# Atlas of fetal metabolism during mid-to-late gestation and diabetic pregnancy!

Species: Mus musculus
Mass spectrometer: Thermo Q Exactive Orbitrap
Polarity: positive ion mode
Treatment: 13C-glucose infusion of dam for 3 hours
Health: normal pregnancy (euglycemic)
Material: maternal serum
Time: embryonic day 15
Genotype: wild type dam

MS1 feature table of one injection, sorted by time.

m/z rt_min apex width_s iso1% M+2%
916.557 1.61 6.1e5 25 - -
585.373 1.61 5.7e5 25 - -
730.417 1.61 5.4e5 17 - -
279.159 1.61 5.2e5 28 - -
551.550 1.61 4.9e5 22 - -
210.148 1.61 4.8e5 39 - -
135.080 1.61 4.8e5 28 - -
561.883 1.61 4.4e5 14 - -
107.085 1.61 3.9e5 22 - -
210.185 1.61 3.9e5 30 - -
435.280 1.61 3.8e5 22 - -
352.244 1.61 3.5e5 19 - -
105.069 1.61 3.2e5 25 - -
118.065 1.61 3.2e5 28 - -
70.820 1.61 3.2e5 36 - -
308.294 1.61 3.0e5 28 - -
280.263 1.65 2.3e8 30 21 3
537.533 1.65 5.8e7 30 36 6
404.205 1.65 5.6e7 25 25 3
297.289 1.65 2.9e7 30 18 -
387.179 1.65 1.5e7 25 24 3
298.273 1.65 1.2e7 22 20 -
263.236 1.65 7.8e6 30 22 -
278.247 1.65 7.1e6 30 21 18
296.257 1.65 6.5e6 25 24 -
535.518 1.65 6.3e6 25 35 -
282.294 1.65 5.5e6 22 21 -
563.595 1.65 2.7e6 28 45 -
294.241 1.65 2.6e6 25 - -
563.700 1.65 2.6e6 22 37 -
282.308 1.65 2.3e6 25 - -
563.585 1.65 2.2e6 30 - -
563.409 1.65 2.2e6 30 88 -
526.290 1.65 1.8e6 25 34 -
293.190 1.65 1.6e6 28 39 -
70.569 1.65 1.6e6 33 - -
247.241 1.65 1.6e6 25 - -
485.356 1.65 1.4e6 28 31 -
593.596 1.65 1.1e6 28 54 -
142.122 1.65 1.1e6 28 - -
563.634 1.65 1.1e6 22 - -
270.241 1.65 1.1e6 19 - -
267.121 1.65 1.0e6 25 - -
198.185 1.65 9.8e5 33 - -
242.174 1.65 9.4e5 28 - -
182.153 1.65 7.7e5 28 - -
540.551 1.65 7.5e5 22 - -
83.085 1.65 6.9e5 28 - -
564.189 1.65 6.5e5 17 - -
310.236 1.65 6.1e5 19 - -
561.578 1.65 6.1e5 25 - -
589.564 1.65 5.7e5 28 - -
561.683 1.65 5.1e5 22 - -
418.184 1.65 5.0e5 22 - -
70.065 1.65 4.4e5 33 - -
301.320 1.65 4.2e5 44 - -
561.394 1.65 3.9e5 30 - -
149.132 1.65 3.9e5 25 - -
590.568 1.65 3.7e5 25 - -
141.136 1.65 3.7e5 30 - -
97.100 1.65 3.1e5 22 - -
507.487 1.65 3.1e5 28 - -
256.262 1.70 3.8e7 33 19 2
243.182 1.70 7.0e6 30 28 -
282.332 1.70 6.0e6 28 19 -
316.210 1.70 4.4e6 22 15 -
420.200 1.70 4.3e6 22 29 -
228.231 1.70 3.4e6 25 18 -
188.127 1.70 2.9e6 28 9 -
403.174 1.70 2.9e6 25 29 -
282.313 1.70 2.2e6 22 - -
563.513 1.70 2.1e6 14 - -
280.141 1.70 1.8e6 31 - -
280.314 1.70 1.6e6 30 26 -
282.212 1.70 1.6e6 22 - -
282.252 1.70 1.5e6 30 - -
280.387 1.70 1.3e6 28 - -
153.090 1.70 1.3e6 33 - -
283.158 1.70 1.2e6 28 - -
387.191 1.70 1.2e6 25 - -
272.185 1.70 1.0e6 17 - -
563.646 1.70 7.7e5 22 - -
330.262 1.70 6.9e5 33 - -
72.044 1.70 6.8e5 19 - -
295.273 1.70 6.7e5 22 - -
563.476 1.70 6.2e5 22 - -
71.085 1.70 6.2e5 28 - -
341.315 1.70 6.1e5 30 - -
276.231 1.70 6.0e5 25 - -
296.294 1.70 4.0e5 36 - -
128.107 1.70 3.7e5 25 - -
224.200 1.70 3.5e5 14 - -
432.236 1.70 3.4e5 36 - -
71.084 1.70 3.3e5 30 - -
105.070 1.70 3.0e5 19 - -
568.337 1.74 8.8e6 25 35 9
419.168 1.74 6.4e6 22 26 -
436.195 1.74 3.7e6 22 30 -
509.502 1.74 3.6e6 25 40 -
283.116 1.74 3.4e6 25 25 -
511.518 1.74 2.3e6 28 37 -
401.158 1.74 2.1e6 19 29 -
481.471 1.74 1.7e6 19 - -
200.200 1.74 1.5e6 33 - -
212.164 1.74 1.2e6 25 - -
280.136 1.74 1.1e6 22 - -
482.323 1.74 9.1e5 22 - -
314.268 1.74 9.0e5 19 - -
283.153 1.74 8.2e5 44 - -
563.389 1.74 7.9e5 31 - -
362.757 1.74 6.9e5 28 - -
119.048 1.74 6.8e5 22 - -
171.101 1.74 6.2e5 33 - -
273.289 1.74 5.8e5 42 - -
212.200 1.74 5.7e5 30 - -
198.148 1.74 4.0e5 19 - -
300.289 1.74 4.0e5 31 - -
262.164 1.74 4.0e5 22 - -
111.080 1.74 3.5e5 30 - -
171.120 1.74 3.5e5 36 - -
246.169 1.74 3.4e5 22 - -
430.201 1.74 3.4e5 19 - -
405.222 1.74 3.2e5 25 - -
299.361 1.74 3.1e5 39 - -
213.148 1.74 3.0e5 19 - -
524.369 1.79 1.9e7 28 29 5
520.338 1.79 1.5e7 25 29 -
544.338 1.79 6.9e6 25 28 8
258.278 1.79 6.7e6 19 15 -
163.132 1.79 6.5e6 19 10 -
180.159 1.79 2.0e6 16 - -
454.291 1.79 1.5e6 22 25 -
282.323 1.79 1.3e6 11 - -
316.283 1.79 1.2e6 22 - -
283.294 1.79 7.0e5 28 - -
312.252 1.79 6.5e5 22 - -
202.143 1.79 6.5e5 22 - -
400.341 1.79 4.6e5 16 - -
125.096 1.79 4.5e5 36 - -
264.208 1.79 4.1e5 14 - -
251.179 1.79 4.1e5 19 - -
385.163 1.79 3.8e5 22 - -
496.338 1.84 4.4e7 22 27 6
230.247 1.84 1.3e7 17 15 -
522.355 1.84 3.0e6 25 33 -
171.149 1.84 1.6e6 19 - -
186.148 1.84 1.3e6 17 - -
494.322 1.84 6.9e5 17 - -
360.200 1.84 6.8e5 14 - -
991.667 1.84 5.5e5 14 - -
272.257 1.84 4.0e5 16 - -
388.252 1.84 3.5e5 11 - -
196.169 1.84 3.5e5 28 - -
468.306 1.84 3.3e5 14 - -
172.133 1.88 1.8e7 25 9 -
363.215 1.88 2.0e6 14 29 -
155.106 1.88 1.5e6 28 - -
109.101 1.88 1.3e6 36 - -
282.147 1.88 1.3e6 22 - -
241.190 1.88 1.1e6 14 - -
200.164 1.88 6.9e5 22 - -
453.404 1.88 6.5e5 14 - -
344.226 1.88 6.0e5 11 - -
644.485 1.88 5.7e5 8 - -
518.321 1.88 5.2e5 22 - -
510.353 1.88 4.5e5 25 - -
199.143 1.88 4.2e5 14 - -
271.177 1.88 4.1e5 25 - -
115.075 1.88 3.7e5 31 - -
135.101 1.93 6.9e6 11 8 3
190.143 1.93 1.3e6 11 - -
152.128 1.93 1.3e6 17 - -
345.204 1.93 1.1e6 25 28 -
156.138 1.93 7.2e5 36 - -
628.492 1.93 5.9e5 19 54 -
434.179 1.93 5.9e5 25 - -
274.164 1.93 5.1e5 8 - -
202.216 1.93 3.9e5 17 - -
141.090 1.93 3.7e5 37 - -
441.331 1.93 3.5e5 14 - -
450.174 1.93 3.5e5 17 - -
229.190 1.93 3.2e5 17 - -
192.159 1.97 1.1e8 11 9 -
302.195 1.97 1.5e7 11 15 -
221.169 1.97 2.3e6 25 25 -
256.174 1.97 1.9e6 8 - -
158.117 1.97 1.9e6 32 10 -
174.148 1.97 1.6e6 20 - -
347.220 1.97 1.6e6 38 25 -
349.236 1.97 1.1e6 23 20 -
239.148 1.97 1.0e6 8 - -
228.159 1.97 5.8e5 11 - -
449.143 1.97 4.6e5 14 - -
218.138 1.97 3.8e5 11 - -
201.159 2.02 1.0e7 11 - -
160.133 2.02 2.8e6 21 - -
195.122 2.02 2.3e6 17 - -
282.221 2.02 2.1e6 45 - -
247.166 2.02 1.4e6 11 - -
184.133 2.02 9.7e5 11 - -
